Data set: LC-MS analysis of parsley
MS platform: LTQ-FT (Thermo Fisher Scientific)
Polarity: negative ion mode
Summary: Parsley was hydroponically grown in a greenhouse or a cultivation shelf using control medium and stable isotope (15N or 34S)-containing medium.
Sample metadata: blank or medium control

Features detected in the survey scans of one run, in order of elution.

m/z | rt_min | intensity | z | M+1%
844.095 | 103.64 | 2.2e3 | - | -
533.389 | 103.68 | 3.1e3 | - | -
748.547 | 103.68 | 2.9e3 | - | -
723.541 | 103.68 | 2.4e3 | - | -
595.495 | 103.68 | 2.2e3 | - | -
441.991 | 103.68 | 2.0e3 | - | -
954.587 | 103.68 | 1.6e3 | - | -
613.397 | 103.72 | 2.7e3 | - | -
637.578 | 103.72 | 2.5e3 | - | -
441.282 | 103.72 | 2.3e3 | - | -
403.198 | 103.72 | 2.2e3 | - | -
273.135 | 103.72 | 2.1e3 | - | -
553.485 | 103.72 | 2.0e3 | - | -
431.193 | 103.72 | 2.0e3 | - | -
623.526 | 103.72 | 2.0e3 | - | -
497.385 | 103.72 | 1.8e3 | - | -
425.003 | 103.77 | 3.1e3 | - | -
456.378 | 103.77 | 3.0e3 | - | -
502.275 | 103.77 | 2.7e3 | - | -
356.452 | 103.77 | 2.7e3 | - | -
594.964 | 103.77 | 2.5e3 | 3 | 70
1071.794 | 103.77 | 2.4e3 | - | -
708.659 | 103.77 | 2.3e3 | - | -
679.590 | 103.77 | 2.2e3 | - | -
391.198 | 103.77 | 1.8e3 | - | -
394.646 | 103.77 | 1.7e3 | - | -
501.018 | 103.77 | 1.7e3 | - | -
681.495 | 103.81 | 2.8e3 | - | -
541.252 | 103.81 | 2.4e3 | - | -
334.852 | 103.81 | 2.3e3 | - | -
405.286 | 103.81 | 2.0e3 | - | -
407.193 | 103.81 | 1.9e3 | - | -
583.423 | 103.85 | 2.9e3 | - | -
442.007 | 103.85 | 2.8e3 | - | -
687.543 | 103.85 | 2.4e3 | - | -
667.516 | 103.85 | 2.0e3 | - | -
685.527 | 103.85 | 1.9e3 | - | -
441.263 | 103.85 | 1.7e3 | - | -
826.957 | 103.85 | 1.6e3 | - | -
677.532 | 103.89 | 3.0e3 | - | -
